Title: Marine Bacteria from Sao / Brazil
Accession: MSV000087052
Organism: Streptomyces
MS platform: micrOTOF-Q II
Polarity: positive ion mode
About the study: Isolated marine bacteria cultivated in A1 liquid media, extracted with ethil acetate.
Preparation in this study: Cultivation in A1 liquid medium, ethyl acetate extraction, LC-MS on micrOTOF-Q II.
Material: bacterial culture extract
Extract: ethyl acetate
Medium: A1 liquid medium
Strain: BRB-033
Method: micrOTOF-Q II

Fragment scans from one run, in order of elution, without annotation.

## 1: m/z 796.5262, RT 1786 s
#mass/charge,Height
796.5205,1.000
91.0485,0.039
163.0759,0.030
291.2365,0.029
117.0685,0.028
607.5588,0.025
779.4805,0.024
335.2540,0.023
341.3220,0.023
437.3042,0.021
147.0793,0.019
376.3055,0.019
379.2941,0.018
121.0970,0.016
425.2772,0.016
654.3677,0.014
295.1513,0.013
369.3415,0.013
780.6479,0.012
429.2649,0.012
782.5057,0.012
135.0754,0.012

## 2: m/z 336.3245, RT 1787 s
#mass/charge,Height
319.2979,1.000
278.1893,0.762
95.0808,0.487
105.0798,0.286
263.1885,0.275
264.1884,0.242
130.0505,0.231
334.2523,0.231
293.2159,0.187
288.2764,0.183
301.2774,0.183
109.0837,0.176
91.0592,0.165
266.2321,0.165
121.0958,0.161
277.3229,0.161
276.1640,0.157
125.0925,0.150
261.1566,0.150
275.2577,0.150
123.1188,0.146
135.0991,0.146

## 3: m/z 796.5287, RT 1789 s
#mass/charge,Height
796.5182,1.000
91.0501,0.051
163.0790,0.051
291.2332,0.031
121.0656,0.029
117.0671,0.025
119.0878,0.015
164.0786,0.014
292.2373,0.014
120.0855,0.011
335.2644,0.011
779.4799,0.010
133.0901,0.010
781.5197,0.010
122.0623,0.010
105.0635,0.009
553.4032,0.009
780.5017,0.008
339.1844,0.008
423.3104,0.007
383.2185,0.007
385.2198,0.007

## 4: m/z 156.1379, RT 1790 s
#mass/charge,Height
101.1038,1.000
109.8138,0.426
130.0707,0.404
115.3127,0.106
78.4271,0.053

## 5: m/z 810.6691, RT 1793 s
#mass/charge,Height
289.2328,1.000
794.6500,0.594
357.1583,0.541
290.2398,0.488
423.2895,0.488
505.3961,0.465
793.6245,0.465
433.3619,0.453
573.3906,0.453
795.6055,0.406
650.5207,0.400
293.7082,0.388
577.4489,0.388
578.4634,0.382
499.1902,0.353
305.1760,0.335
407.2921,0.329
600.4680,0.323
637.2081,0.318
584.2860,0.312
135.1163,0.282
152.0131,0.282

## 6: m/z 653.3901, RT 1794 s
#mass/charge,Height
653.3922,1.000
651.4401,0.670
413.1733,0.043
111.0409,0.027
414.1806,0.020
95.0860,0.016
615.4062,0.016
565.3326,0.016
343.2227,0.015
101.0581,0.015
307.2498,0.014
516.0321,0.013
283.2635,0.012
579.3601,0.011
309.2749,0.010
537.4830,0.010
335.1744,0.010
649.6873,0.009
409.2458,0.008
311.2933,0.008
387.2260,0.008
616.5497,0.008

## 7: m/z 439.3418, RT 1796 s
#mass/charge,Height
357.1435,1.000
437.3221,1.000
305.2482,0.961
121.0661,0.259
398.1675,0.198
109.1090,0.193
423.3692,0.185
262.2264,0.181
358.1417,0.171
407.3264,0.171
291.2127,0.166
349.2767,0.156
405.3314,0.146
101.0671,0.144
117.0640,0.141
324.0767,0.141
313.1869,0.139
381.1280,0.139
422.3741,0.137
327.2793,0.129
306.2407,0.120
301.2626,0.117

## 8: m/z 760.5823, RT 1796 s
#mass/charge,Height
760.5781,1.000
743.5504,0.247
744.5559,0.083
758.4740,0.060
757.4465,0.055
353.2123,0.031
547.3369,0.026
285.2771,0.025
745.5646,0.024
423.3041,0.021
133.0876,0.020
485.2784,0.018
357.1503,0.015
517.3627,0.015
548.3236,0.015
373.3284,0.014
547.4623,0.014
329.3126,0.013
699.5297,0.012
309.2012,0.011
359.1498,0.011
125.0984,0.011

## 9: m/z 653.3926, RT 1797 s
#mass/charge,Height
653.3895,1.000
651.4431,0.509
413.1784,0.042
111.0443,0.027
109.0975,0.022
409.2502,0.014
565.3416,0.013
651.1464,0.009
343.2162,0.009
267.1243,0.008
307.2550,0.008
635.4468,0.007
299.1776,0.007
567.3403,0.007
101.0526,0.007
309.2670,0.006
650.4497,0.006
428.3007,0.006

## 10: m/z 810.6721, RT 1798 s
#mass/charge,Height
289.2359,1.000
361.3003,0.470
505.3989,0.405
433.3510,0.396
145.1236,0.390
794.6339,0.362
290.2407,0.356
434.3513,0.336
362.2951,0.332
506.4131,0.256
578.4642,0.209
291.2142,0.190
301.2802,0.170
793.6347,0.170
407.2809,0.162
423.3101,0.157
428.4223,0.153
676.5771,0.134
674.5296,0.123
461.3284,0.119
270.7107,0.116
401.3192,0.112

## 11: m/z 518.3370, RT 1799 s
#mass/charge,Height
518.3345,1.000
516.3246,0.580
98.0932,0.106
488.2905,0.077
490.2999,0.064
392.2961,0.055
428.2711,0.048
515.3592,0.036
288.0836,0.035
430.2759,0.033
489.2959,0.028
394.3073,0.026
429.2757,0.024
393.2932,0.019
126.1281,0.014
491.2988,0.014
270.0788,0.013
119.0805,0.013
357.1371,0.012
124.1105,0.012
105.0714,0.010
99.0950,0.009

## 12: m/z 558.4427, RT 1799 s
#mass/charge,Height
541.4097,1.000
305.2432,0.911
349.2722,0.764
558.4482,0.475
325.2006,0.464
542.4058,0.454
291.2204,0.294
299.2559,0.270
261.2226,0.229
425.3245,0.203
121.0599,0.186
267.1601,0.182
465.3509,0.159
556.5432,0.159
281.1716,0.158
357.1478,0.147
154.1036,0.144
350.2921,0.140
103.0477,0.137
292.2269,0.136
543.3901,0.135
285.1689,0.134

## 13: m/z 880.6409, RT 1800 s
#mass/charge,Height
865.6081,1.000
614.4120,0.825
518.3542,0.815
483.2540,0.602
823.6249,0.583
122.1012,0.495
292.2240,0.476
864.6185,0.476
327.2906,0.466
247.1974,0.447
613.5970,0.447
331.2393,0.437
382.2227,0.427
385.2974,0.417
293.2329,0.408
473.2238,0.408
697.4255,0.408
519.3368,0.398
538.7946,0.398
287.1672,0.388
335.1959,0.388
542.0466,0.388

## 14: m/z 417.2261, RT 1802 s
#mass/charge,Height
103.0165,1.000
302.1015,0.601
295.2263,0.522
146.0240,0.378
365.3033,0.355
415.2897,0.336
277.2149,0.248
399.3388,0.174
228.1053,0.154
375.2479,0.149
358.1547,0.130
91.0506,0.115
287.1004,0.111
303.0965,0.103
385.2478,0.101
279.2030,0.100
263.2304,0.089
296.2856,0.089
96.0799,0.083
399.1669,0.083
119.1123,0.081
123.1157,0.079

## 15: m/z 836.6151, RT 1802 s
#mass/charge,Height
836.6123,1.000
439.2126,0.204
423.3142,0.177
291.2171,0.171
439.3224,0.157
570.4011,0.143
627.4312,0.140
437.3116,0.136
133.0857,0.131
261.2341,0.131
821.6423,0.130
628.4496,0.128
292.2477,0.126
109.0975,0.125
262.2264,0.104
569.4086,0.102
163.0717,0.098
629.7507,0.094
117.0976,0.090
276.7774,0.090
597.2974,0.087
820.5836,0.087

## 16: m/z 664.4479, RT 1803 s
#mass/charge,Height
664.4395,1.000
91.0484,0.062
336.1578,0.049
457.0761,0.045
291.2302,0.045
647.4087,0.043
662.4554,0.043
335.1754,0.037
335.2570,0.033
333.0504,0.032
357.1414,0.029
117.0753,0.027
451.3694,0.026
521.2557,0.025
115.0696,0.023
119.0870,0.022
439.2154,0.021
355.2525,0.021
369.3799,0.020
292.2463,0.018
163.0871,0.017
551.4907,0.017

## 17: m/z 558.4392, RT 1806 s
#mass/charge,Height
541.4084,1.000
349.2749,0.808
305.2438,0.649
291.2304,0.391
558.4428,0.328
301.2529,0.268
261.2207,0.261
325.2007,0.258
542.4196,0.202
121.0622,0.191
465.3560,0.177
311.1852,0.166
267.1643,0.159
292.2338,0.145
350.2824,0.132
407.3126,0.118
543.4113,0.101
423.2956,0.093
105.0716,0.092
371.2248,0.092
133.0891,0.085
326.2088,0.085

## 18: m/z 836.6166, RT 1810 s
#mass/charge,Height
836.6042,1.000
570.4053,0.177
820.5839,0.130
569.3967,0.112
628.4600,0.092
273.2230,0.070
627.4667,0.070
291.2225,0.067
292.2381,0.059
571.4089,0.056
819.5942,0.055
701.4195,0.049
121.0656,0.044
448.3117,0.041
765.4432,0.041
821.5838,0.039
265.1490,0.039
129.0916,0.038
306.2417,0.036
119.0582,0.035
367.2223,0.034
120.0823,0.033

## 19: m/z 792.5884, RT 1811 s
#mass/charge,Height
792.5776,1.000
605.5470,0.354
417.2961,0.190
775.5498,0.165
606.5472,0.159
525.3646,0.137
583.4238,0.105
526.3819,0.088
399.2275,0.081
776.5502,0.074
261.2213,0.074
584.4164,0.070
291.2379,0.061
369.3734,0.042
305.2560,0.041
423.3096,0.034
306.2476,0.032
109.1030,0.030
776.8306,0.029
777.5336,0.027
317.2520,0.027
788.6329,0.026

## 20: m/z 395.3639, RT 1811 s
#mass/charge,Height
395.3643,1.000
105.0753,0.217
95.0795,0.139
357.1433,0.091
109.0983,0.064
133.0966,0.053
301.2858,0.051
117.0671,0.050
107.0814,0.048
145.0989,0.046
393.3049,0.044
275.2701,0.041
291.1976,0.039
125.1292,0.034
103.0510,0.034
91.0465,0.031
349.2601,0.030
310.1634,0.026
316.3070,0.026
302.2972,0.026
328.2971,0.024
321.1465,0.024

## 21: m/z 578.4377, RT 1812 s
#mass/charge,Height
291.2214,1.000
407.2949,0.818
117.0944,0.615
349.2552,0.470
389.2558,0.429
367.2576,0.413
524.2402,0.368
425.3342,0.348
309.2217,0.328
95.0884,0.308
405.2961,0.308
576.4803,0.304
408.2968,0.300
575.4263,0.300
563.4456,0.287
268.9803,0.279
447.2910,0.271
451.3423,0.263
115.0709,0.251
333.1646,0.247
439.2330,0.247
446.8871,0.239

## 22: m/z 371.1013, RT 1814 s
#mass/charge,Height
369.4177,1.000
369.2782,0.575
368.4266,0.377
354.2222,0.180
284.9848,0.122
356.0754,0.117
355.2391,0.115
106.0801,0.113
355.0651,0.104
182.8849,0.102
256.1043,0.095
107.0970,0.093
279.1440,0.093
109.0966,0.091
334.3238,0.091
353.2555,0.089
327.2441,0.087
308.0264,0.082
335.2554,0.078
367.9966,0.078
358.1055,0.076
317.2808,0.074

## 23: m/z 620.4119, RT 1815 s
#mass/charge,Height
620.4138,1.000
291.2255,0.092
91.0531,0.087
335.2551,0.051
121.0581,0.048
295.1518,0.044
117.0635,0.043
531.3929,0.040
478.2469,0.038
603.4117,0.035
327.1924,0.032
270.0303,0.031
617.4674,0.028
618.2801,0.028
618.6060,0.026
601.4509,0.025
514.3019,0.025
600.5497,0.025
339.1772,0.024
484.3958,0.024
618.1403,0.022
344.8711,0.022

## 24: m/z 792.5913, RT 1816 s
#mass/charge,Height
605.5509,1.000
525.3742,0.524
291.2251,0.428
775.5532,0.397
583.4183,0.379
776.5561,0.307
526.3857,0.266
399.2332,0.258
584.4125,0.244
261.2203,0.213
606.5512,0.188
292.2265,0.144
335.2527,0.133
305.2434,0.095
400.2268,0.092
349.2719,0.082
543.3607,0.082
439.3410,0.079
117.0866,0.077
333.2285,0.070
287.2397,0.066
302.2584,0.065

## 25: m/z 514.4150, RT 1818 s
#mass/charge,Height
305.2472,1.000
306.2527,0.168
497.3725,0.158
441.3233,0.064
498.3875,0.060
363.2873,0.052
91.0534,0.050
281.1768,0.048
327.1962,0.046
512.5066,0.037
107.0785,0.037
301.2426,0.033
459.1978,0.030
105.0685,0.028
121.0705,0.028
275.2424,0.026
119.0721,0.026
363.1801,0.025
512.3638,0.024
307.2553,0.024
499.3787,0.024
147.0986,0.024

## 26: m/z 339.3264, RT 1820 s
#mass/charge,Height
337.2582,1.000
324.1951,0.279
107.1010,0.174
187.0717,0.168
321.2448,0.159
109.1025,0.147
155.1007,0.147
323.2717,0.144
105.0684,0.138
249.1594,0.135
282.1310,0.132
201.8675,0.120
322.3024,0.111
337.1268,0.108
337.7949,0.108
277.1893,0.105
121.1008,0.099
93.0667,0.096
323.1879,0.090
257.2123,0.087
262.0489,0.084
261.2577,0.081

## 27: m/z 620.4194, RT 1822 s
#mass/charge,Height
620.4143,1.000
163.0748,0.159
91.0498,0.115
291.2289,0.080
477.2474,0.065
295.1523,0.042
603.3842,0.036
335.2567,0.036
121.0643,0.034
164.0771,0.024
117.0672,0.018
485.3457,0.015
478.2531,0.015
119.0814,0.014
92.0555,0.012
359.2056,0.011
105.0659,0.011
604.3871,0.010
107.0801,0.009
147.0789,0.009
336.2619,0.009
292.2312,0.008

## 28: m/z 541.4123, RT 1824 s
#mass/charge,Height
523.4202,1.000
327.1991,0.554
524.4187,0.395
285.2788,0.244
329.3033,0.172
335.2551,0.158
527.3863,0.152
328.2096,0.145
538.5860,0.127
133.0822,0.111
292.0540,0.089
330.3088,0.084
387.2188,0.083
291.2321,0.074
283.1776,0.067
435.3638,0.062
539.3752,0.058
525.4362,0.050
105.0695,0.047
121.0599,0.040
479.3852,0.034
391.3428,0.034

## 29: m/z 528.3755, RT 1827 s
#mass/charge,Height
115.0745,1.000
526.5339,0.445
327.2046,0.265
526.2893,0.159
101.0641,0.129
385.2298,0.125
291.2301,0.113
121.0657,0.110
525.5135,0.109
119.0874,0.098
335.2479,0.090
103.0547,0.089
393.2468,0.084
511.3459,0.081
471.2377,0.080
514.3945,0.074
509.4000,0.068
263.1075,0.067
273.1283,0.067
373.3092,0.067
375.1742,0.066
301.1122,0.065

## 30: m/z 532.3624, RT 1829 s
#mass/charge,Height
291.2340,1.000
91.0507,0.942
389.1930,0.526
529.3835,0.449
163.0798,0.361
115.0801,0.343
104.9998,0.287
271.1498,0.278
116.0765,0.257
280.1341,0.211
530.5139,0.205
357.1435,0.180
164.0780,0.174
282.2451,0.171
105.0822,0.168
107.0705,0.162
310.1664,0.162
371.1837,0.162
520.6184,0.162
417.2388,0.153
401.2119,0.150
138.8399,0.147

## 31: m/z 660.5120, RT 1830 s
#mass/charge,Height
643.4786,1.000
311.1846,0.766
441.3236,0.759
305.2434,0.606
451.3445,0.514
163.0729,0.467
644.4725,0.440
335.2586,0.365
658.5044,0.359
293.1808,0.340
509.3787,0.326
345.2704,0.299
121.0608,0.295
459.2679,0.281
627.4045,0.278
388.1952,0.269
291.2264,0.262
295.1482,0.241
452.3440,0.238
369.2228,0.209
628.4182,0.206
445.2349,0.198

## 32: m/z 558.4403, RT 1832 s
#mass/charge,Height
291.2306,1.000
541.4093,0.273
349.2715,0.201
292.2347,0.173
281.1758,0.130
305.2469,0.107
542.4066,0.080
558.4332,0.059
287.2346,0.047
350.2736,0.046
101.0569,0.043
325.2004,0.041
121.0676,0.037
301.2502,0.033
267.1561,0.031
261.2212,0.031
105.0684,0.030
135.0814,0.029
117.0902,0.028
107.0589,0.028
407.3197,0.026
133.0870,0.025

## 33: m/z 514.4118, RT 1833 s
#mass/charge,Height
305.2478,1.000
306.2504,0.182
497.3878,0.115
281.1711,0.046
105.0684,0.044
371.2351,0.038
307.2503,0.038
363.2831,0.035
498.3782,0.035
119.0855,0.034
512.4051,0.034
121.0685,0.033
107.0820,0.029
315.1990,0.026
364.2934,0.025
514.4089,0.024
91.0518,0.018
135.0794,0.016
275.2230,0.016
380.3102,0.016
357.2206,0.015
319.2646,0.015

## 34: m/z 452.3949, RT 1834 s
#mass/charge,Height
435.3662,1.000
436.3681,0.273
133.0827,0.165
285.2804,0.118
329.3007,0.073
391.3362,0.066
437.3772,0.062
450.3897,0.025
286.2708,0.023
347.3147,0.023
111.1136,0.021
239.1486,0.020
89.0519,0.018
125.1290,0.015
413.2576,0.015
436.0079,0.014
97.1007,0.013
438.3657,0.013
95.0795,0.013
434.3259,0.012
117.0881,0.011
340.2888,0.011

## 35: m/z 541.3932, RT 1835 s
#mass/charge,Height
527.3759,1.000
523.4193,0.862
327.1999,0.779
101.0580,0.580
538.3216,0.413
387.2105,0.385
292.0542,0.292
335.2584,0.273
524.4228,0.246
329.3061,0.242
95.0825,0.241
538.5751,0.232
539.3294,0.224
409.3187,0.207
133.0873,0.203
291.2274,0.195
525.4185,0.171
426.1172,0.161
383.2531,0.146
384.2514,0.135
328.2071,0.128
528.3764,0.124

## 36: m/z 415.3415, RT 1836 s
#mass/charge,Height
413.3240,1.000
295.2285,0.080
277.2137,0.076
373.2454,0.042
302.0931,0.040
95.0798,0.034
397.3115,0.026
365.3282,0.023
369.2514,0.023
281.2112,0.022
291.2479,0.022
357.1895,0.020
366.3215,0.019
350.2697,0.018
412.9016,0.018
271.1635,0.018
91.0558,0.017
339.2473,0.017
378.3432,0.017
259.1461,0.016
234.0278,0.016
398.2626,0.016

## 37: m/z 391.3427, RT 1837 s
#mass/charge,Height
389.2810,1.000
129.0629,0.526
333.4017,0.400
329.2014,0.385
101.0529,0.370
373.2740,0.370
360.2752,0.363
289.1479,0.356
349.2776,0.356
289.2555,0.341
307.1981,0.326
122.0304,0.318
177.1129,0.311
296.0802,0.304
347.2417,0.304
357.3318,0.304
376.1365,0.304
130.0470,0.296
372.1884,0.296
89.0480,0.289
123.1125,0.289
275.2734,0.281

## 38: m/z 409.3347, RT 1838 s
#mass/charge,Height
391.3408,1.000
392.3459,0.246
133.0863,0.142
285.2772,0.058
347.3094,0.045
195.1210,0.032
107.0713,0.026
393.3393,0.021
111.1149,0.019
329.3058,0.017
303.2879,0.016
286.2827,0.013
151.1004,0.012
89.0519,0.011
266.1665,0.011

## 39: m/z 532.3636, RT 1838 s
#mass/charge,Height
163.0742,1.000
91.0504,0.920
532.3656,0.838
291.2319,0.517
389.1991,0.391
271.1485,0.226
292.2304,0.123
530.4599,0.115
397.2903,0.111
295.1574,0.101
92.0555,0.098
390.2000,0.095
357.1382,0.092
164.0723,0.089
515.3419,0.085
117.0671,0.080
119.0805,0.074
105.0653,0.073
121.0663,0.058
489.3946,0.053
130.1696,0.047
336.2498,0.045

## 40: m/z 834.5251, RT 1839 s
#mass/charge,Height
427.3055,1.000
428.3058,0.918
569.4047,0.729
431.2264,0.686
799.4796,0.669
834.5236,0.579
800.4896,0.577
560.2720,0.568
559.2746,0.561
111.0420,0.525
613.3973,0.482
614.4017,0.473
373.1820,0.417
801.4814,0.396
617.3032,0.374
570.4194,0.301
618.3190,0.301
432.2231,0.298
627.4509,0.251
628.4437,0.228
820.5934,0.228
409.3204,0.223

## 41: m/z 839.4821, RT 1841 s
#mass/charge,Height
839.4704,1.000
413.1782,0.436
414.1815,0.232
600.2618,0.194
355.1405,0.135
395.1686,0.126
356.1353,0.106
599.2664,0.097
396.1768,0.086
596.3441,0.085
636.3889,0.077
267.1091,0.068
597.3416,0.066
453.2209,0.065
409.3337,0.060
410.2606,0.055
454.2094,0.055
357.1325,0.053
634.2940,0.049
415.1939,0.044
455.2010,0.043
369.3683,0.040

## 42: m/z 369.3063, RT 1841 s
#mass/charge,Height
367.2357,1.000
95.0866,0.581

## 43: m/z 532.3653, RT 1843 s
#mass/charge,Height
91.0493,1.000
163.0762,0.741
532.3657,0.713
291.2310,0.384
389.1970,0.361
121.0616,0.175
271.1537,0.147
397.2891,0.103
92.0537,0.102
292.2336,0.101
105.0667,0.085
164.0820,0.073
515.3571,0.057
107.0740,0.057
295.1545,0.056
117.0779,0.051
390.2107,0.051
119.0796,0.050
391.2149,0.038
530.3589,0.035
335.3085,0.033
530.4929,0.030

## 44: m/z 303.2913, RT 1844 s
#mass/charge,Height
274.1497,1.000
104.0668,0.883
283.1297,0.783
123.1289,0.716
101.0646,0.700
272.1376,0.650
128.0541,0.617
287.1553,0.567
258.1180,0.550
261.1224,0.500
91.0512,0.417
113.8983,0.267
127.9207,0.233
286.8990,0.200
261.9832,0.167
272.2935,0.133

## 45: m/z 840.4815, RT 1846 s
#mass/charge,Height
840.4786,1.000
414.1980,0.195
355.1295,0.161
356.1423,0.156
111.0464,0.153
415.1762,0.151
636.3778,0.141
395.1744,0.135
454.2159,0.130
117.0919,0.117
357.1510,0.108
640.2979,0.106
596.3526,0.097
396.1717,0.096
409.2623,0.096
601.2609,0.093
419.3279,0.091
600.2563,0.090
371.2404,0.073
449.2193,0.068
413.1722,0.066
701.3950,0.066

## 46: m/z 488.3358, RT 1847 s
#mass/charge,Height
91.0512,1.000
474.3155,0.540
345.1693,0.474
418.2414,0.456
163.0713,0.454
486.3727,0.270
105.0670,0.263
119.0840,0.223
291.2301,0.191
130.1559,0.175
306.1333,0.113
471.3535,0.110
101.0615,0.100
120.0846,0.095
121.0597,0.092
337.2664,0.091
351.3304,0.085
346.1845,0.081
362.1974,0.080
117.0775,0.079
164.0756,0.079
347.1743,0.078

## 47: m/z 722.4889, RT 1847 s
#mass/charge,Height
722.4832,1.000
720.5264,0.057
705.4785,0.048
341.3329,0.047
299.2614,0.046
719.4882,0.039
580.5293,0.034
291.2098,0.031
115.0638,0.027
283.1996,0.027
338.1036,0.027
309.1904,0.026
703.4800,0.024
261.2224,0.024
537.4971,0.023
302.6961,0.022
535.4620,0.022
109.0952,0.020
349.2621,0.020
579.5204,0.020
565.2993,0.019
356.3015,0.019

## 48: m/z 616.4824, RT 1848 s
#mass/charge,Height
599.4609,1.000
357.0709,0.924
358.0722,0.914
359.0612,0.796
600.4542,0.607
325.2058,0.489
349.2739,0.474
614.1817,0.469
301.2528,0.463
465.3566,0.391
311.1946,0.386
466.3505,0.362
291.2373,0.319
267.1521,0.299
614.5375,0.299
597.4514,0.290
307.1919,0.256
305.2445,0.242
601.4304,0.212
105.0659,0.205
261.2265,0.201
133.0827,0.199

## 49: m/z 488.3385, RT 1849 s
#mass/charge,Height
91.0507,1.000
163.0731,0.517
474.3128,0.285
345.1694,0.269
418.2441,0.218
488.3454,0.122
92.0526,0.106
105.0704,0.095
362.1826,0.088
117.0735,0.081
121.0657,0.072
291.2321,0.070
107.0807,0.068
385.1500,0.064
486.4316,0.061
441.2104,0.056
119.0787,0.054
97.0562,0.047
130.1586,0.046
323.2240,0.042
485.4883,0.041
347.1745,0.039

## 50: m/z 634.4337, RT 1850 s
#mass/charge,Height
634.4376,1.000
631.4470,0.298
311.3263,0.235
632.4721,0.174
305.2568,0.142
617.4203,0.135
291.2231,0.123
405.3181,0.119
409.3193,0.104
130.0404,0.100
335.2507,0.093
618.4122,0.088
482.3581,0.087
369.3547,0.085
619.5223,0.083
295.2319,0.082
269.7129,0.074
129.0870,0.073
469.3611,0.072
91.0505,0.071
349.2744,0.071
621.4355,0.064

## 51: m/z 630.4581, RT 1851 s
#mass/charge,Height
630.4599,1.000
129.0869,0.212
415.2460,0.106
291.2186,0.082
409.3297,0.071
283.2574,0.061
615.4577,0.054
628.4553,0.051
335.2498,0.050
396.3606,0.048
611.4798,0.048
357.1462,0.042
321.1672,0.042
327.2100,0.041
627.5277,0.040
485.3117,0.040
469.3533,0.039
427.3057,0.038
585.4907,0.038
115.0851,0.037
341.2436,0.036
465.3177,0.034

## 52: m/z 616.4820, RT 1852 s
#mass/charge,Height
599.4521,1.000
325.2007,0.534
357.0767,0.396
267.1611,0.356
349.2742,0.353
600.4618,0.328
358.0675,0.315
301.2542,0.274
415.2515,0.254
465.3528,0.236
291.2248,0.218
407.3120,0.200
614.1865,0.198
261.2105,0.195
614.4711,0.190
359.0660,0.171
345.2707,0.169
121.0641,0.156
305.2427,0.154
311.1862,0.142
326.2004,0.139
107.0939,0.137

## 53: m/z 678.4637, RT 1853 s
#mass/charge,Height
678.4579,1.000
676.7642,0.089
91.0496,0.086
261.2144,0.059
163.0788,0.056
676.4833,0.052
663.4481,0.044
369.3718,0.041
305.2488,0.032
675.4886,0.031
291.2334,0.030
306.2412,0.029
664.4562,0.029
521.2771,0.028
512.4254,0.026
661.4623,0.026
513.4254,0.026
514.4289,0.025
662.4448,0.025
321.2270,0.024
105.0703,0.023
439.1962,0.022

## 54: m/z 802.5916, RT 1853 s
#mass/charge,Height
283.2664,1.000
802.5923,0.616
284.2671,0.576
133.0831,0.183
427.3736,0.142
538.4729,0.142
341.3422,0.125
359.2141,0.119
786.5483,0.119
397.2444,0.116
352.3112,0.112
487.3590,0.112
658.4524,0.106
342.3423,0.104
472.3649,0.104
279.7086,0.102
307.2604,0.097
305.1662,0.092
313.7341,0.088
429.2757,0.088
481.4455,0.088
785.5801,0.088

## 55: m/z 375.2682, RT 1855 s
#mass/charge,Height
273.1992,1.000
375.2663,0.671
373.2590,0.258
274.1979,0.206
156.1373,0.121
275.1877,0.057
130.1552,0.035
107.0803,0.033
317.1493,0.031
359.1658,0.028
259.1325,0.025
315.2425,0.025
119.0883,0.024
343.1775,0.024
318.1694,0.022
116.0536,0.022
266.1758,0.021
344.1850,0.021
358.1681,0.018
362.2603,0.018
100.0667,0.014
109.0620,0.014

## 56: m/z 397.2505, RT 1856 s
#mass/charge,Height
397.2492,1.000
357.1396,0.048
119.0829,0.040
299.1573,0.020
379.2464,0.016
361.2946,0.012
341.1808,0.011
381.2590,0.011
93.0647,0.011
107.0788,0.010
291.1801,0.010
379.3478,0.009
365.3042,0.009
358.1984,0.009
366.2962,0.008
310.2209,0.008
274.1494,0.008
351.2380,0.008
352.2737,0.008
395.2803,0.007
109.1008,0.007
363.2838,0.007

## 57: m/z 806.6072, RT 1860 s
#mass/charge,Height
540.3876,1.000
341.3439,0.790
291.2169,0.589
305.2498,0.553
117.0873,0.536
283.2980,0.504
307.2456,0.495
423.3080,0.460
342.3509,0.433
133.0904,0.388
400.3861,0.375
539.3947,0.366
314.2018,0.361
262.1885,0.339
399.3840,0.339
115.0687,0.330
109.0994,0.308
413.2467,0.308
791.6447,0.308
672.4409,0.290
361.2425,0.286
293.1832,0.281

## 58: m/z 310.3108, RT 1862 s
#mass/charge,Height
310.3086,1.000
308.2300,0.017
101.0576,0.015
294.1800,0.014
229.2199,0.012
103.0890,0.011
294.1072,0.011
111.1128,0.011
130.1214,0.010
183.0830,0.010
102.0904,0.009
280.1075,0.009
292.1244,0.009
282.1245,0.009
279.1325,0.008
119.0781,0.008
308.7261,0.008
117.1071,0.007
268.8970,0.007
228.2271,0.005

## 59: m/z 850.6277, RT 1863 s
#mass/charge,Height
850.6192,1.000
409.1912,0.761
427.1930,0.591
467.2136,0.510
834.5722,0.428
613.2886,0.421
609.3512,0.398
584.4124,0.367
423.2957,0.336
526.3583,0.332
121.0623,0.301
341.3467,0.262
369.1306,0.259
835.6080,0.259
443.2865,0.251
463.3022,0.251
424.3064,0.235
428.2201,0.235
653.3051,0.232
111.0498,0.224
335.2960,0.224
283.2544,0.220

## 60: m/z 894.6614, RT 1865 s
#mass/charge,Height
357.1518,1.000
291.2123,0.267
423.3137,0.257
409.3383,0.248
369.1852,0.229
556.2037,0.229
340.3039,0.224
879.6009,0.214
356.1378,0.209
423.4774,0.205
511.4268,0.205
571.4208,0.200
398.1804,0.195
429.3287,0.195
561.4279,0.195
669.3319,0.195
826.7487,0.195
881.5901,0.195
341.3356,0.190
369.0800,0.186
511.2253,0.186
346.0638,0.181

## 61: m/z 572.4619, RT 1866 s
#mass/charge,Height
305.2488,1.000
555.4231,0.533
283.2591,0.337
371.2280,0.298
363.2861,0.188
281.1747,0.162
556.4194,0.143
453.2609,0.130
306.2500,0.122
570.5823,0.111
431.2808,0.107
295.2241,0.095
485.3471,0.086
316.2837,0.078
296.2214,0.077
421.3268,0.075
469.3676,0.072
121.0633,0.068
539.4232,0.065
569.5562,0.062
366.2869,0.061
372.2444,0.059

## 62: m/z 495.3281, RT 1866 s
#mass/charge,Height
495.3269,1.000
493.2926,0.556
130.0398,0.293
493.4467,0.079
283.1661,0.072
461.3900,0.059
492.4372,0.039
105.0709,0.035
453.3137,0.031
321.1854,0.029
101.0704,0.027
419.2774,0.025
95.0808,0.024
479.4126,0.024
463.4070,0.023
432.2871,0.023
352.0976,0.021
493.0232,0.020
107.0808,0.020
493.7928,0.019
452.4157,0.019
301.1478,0.018

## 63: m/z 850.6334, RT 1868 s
#mass/charge,Height
850.6285,1.000
613.2786,0.701
427.1926,0.624
583.4113,0.547
584.4218,0.357
409.1750,0.346
261.2155,0.344
292.2365,0.330
305.2362,0.327
369.1627,0.322
834.5912,0.286
609.3534,0.247
467.2212,0.245
401.2377,0.236
413.1885,0.212
525.3725,0.203
463.3145,0.195
574.2890,0.195
526.3862,0.190
347.2714,0.184
835.6362,0.181
314.1893,0.168
